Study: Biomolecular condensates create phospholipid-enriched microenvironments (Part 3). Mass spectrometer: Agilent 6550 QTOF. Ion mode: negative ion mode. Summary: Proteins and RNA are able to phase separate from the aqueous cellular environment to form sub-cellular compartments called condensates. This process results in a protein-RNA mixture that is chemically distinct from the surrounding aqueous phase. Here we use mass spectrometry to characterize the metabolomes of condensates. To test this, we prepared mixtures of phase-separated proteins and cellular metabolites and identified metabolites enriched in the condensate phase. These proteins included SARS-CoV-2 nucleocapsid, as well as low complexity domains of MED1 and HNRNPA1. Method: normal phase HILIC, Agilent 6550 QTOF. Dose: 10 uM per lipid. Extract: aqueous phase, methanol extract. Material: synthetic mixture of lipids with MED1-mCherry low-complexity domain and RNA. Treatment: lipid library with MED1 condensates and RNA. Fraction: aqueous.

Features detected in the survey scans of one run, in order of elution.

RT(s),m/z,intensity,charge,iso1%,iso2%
539,715.006,8.3e3,-,-,-
539,617.052,7.9e3,-,-,-
540,176.995,3.2e4,2,24,-
540,317.030,1.4e4,-,-,-
540,131.007,1.3e4,-,-,-
540,273.072,1.1e4,-,-,-
540,305.007,1.0e4,-,-,-
540,405.020,1.0e4,-,-,-
540,271.927,9.6e3,-,-,-
540,196.031,8.7e3,-,-,-
540,209.009,7.7e3,-,-,-
540,196.983,7.6e3,-,-,-
540,254.011,7.1e3,-,-,-
540,523.013,7.0e3,-,-,-
541,118.051,2.0e4,-,-,-
541,101.061,1.6e4,-,-,-
541,645.079,1.5e4,-,-,-
541,272.927,1.3e4,-,-,-
541,418.061,1.3e4,-,-,-
541,323.070,1.2e4,-,-,-
541,203.004,1.1e4,-,-,-
541,282.031,1.1e4,-,-,-
541,269.213,9.3e3,-,-,-
541,379.009,8.2e3,-,-,-
541,634.062,8.2e3,-,-,-
541,451.015,8.2e3,-,-,-
541,411.013,8.0e3,-,-,-
541,194.089,7.9e3,-,-,-
541,765.046,7.5e3,-,-,-
541,481.017,7.3e3,-,-,-
541,126.904,7.1e3,-,-,-
542,403.015,2.1e4,1,34,43
542,215.061,1.2e4,-,-,-
542,284.941,1.0e4,-,-,-
542,307.007,9.1e3,-,-,-
542,297.006,8.6e3,-,-,-
542,489.023,7.3e3,-,-,-
543,207.139,3.4e4,-,-,-
543,374.898,2.3e4,-,-,-
543,270.252,9.9e3,-,-,-
543,329.016,9.5e3,-,-,-
543,236.996,9.3e3,-,-,-
543,724.998,8.8e3,-,-,-
543,381.014,7.3e3,-,-,-
543,450.020,7.0e3,-,-,-
543,371.055,6.5e3,-,-,-
544,224.137,4.5e4,-,-,-
544,185.056,2.6e4,-,-,-
544,705.007,1.9e4,1,58,-
544,236.141,1.9e4,-,-,-
544,166.016,1.1e4,-,-,-
544,393.014,1.0e4,-,-,-
544,266.023,9.5e3,-,-,-
544,141.067,9.4e3,-,-,-
544,759.054,9.1e3,-,-,-
544,761.052,8.6e3,-,-,-
544,298.025,7.4e3,-,-,-
544,491.015,7.3e3,-,-,-
544,237.147,6.6e3,-,-,-
545,254.912,3.2e4,-,-,-
545,701.008,3.1e4,1,43,87
545,215.347,1.5e4,-,-,-
545,367.212,8.6e3,-,-,-
546,218.945,1.6e4,-,-,-
546,290.007,1.1e4,-,-,-
546,444.975,1.1e4,-,-,-
546,330.895,9.1e3,-,-,-
546,278.914,8.2e3,-,-,-
546,339.013,7.9e3,-,-,-
546,295.025,7.5e3,-,-,-
546,352.549,7.2e3,-,-,-
546,325.015,7.0e3,-,-,-
546,501.020,6.8e3,-,-,-
546,188.018,6.7e3,-,-,-
547,60.017,4.5e4,-,-,-
547,639.091,4.5e4,-,-,-
547,699.008,2.7e4,1,43,-
547,641.084,1.9e4,-,-,-
547,464.982,1.5e4,-,-,-
547,156.928,1.5e4,-,-,-
547,302.011,1.4e4,-,-,-
547,640.086,1.2e4,-,-,-
547,610.070,1.1e4,-,-,-
547,468.023,9.1e3,-,-,-
547,1101.072,9.0e3,-,-,-
547,425.004,8.8e3,-,-,-
547,248.582,7.9e3,-,-,-
547,328.022,7.1e3,-,-,-
548,716.998,2.1e4,1,45,95
548,753.062,1.7e4,1,47,87
548,302.999,1.6e4,-,-,-
548,333.031,1.5e4,-,-,-
548,528.956,1.4e4,-,-,-
548,370.010,1.3e4,-,-,-
548,202.946,1.2e4,-,-,-
548,1103.071,1.2e4,-,-,-
548,190.999,1.1e4,-,-,-
548,548.958,9.3e3,-,-,-
548,426.997,9.0e3,-,-,-
548,469.010,8.8e3,-,-,-
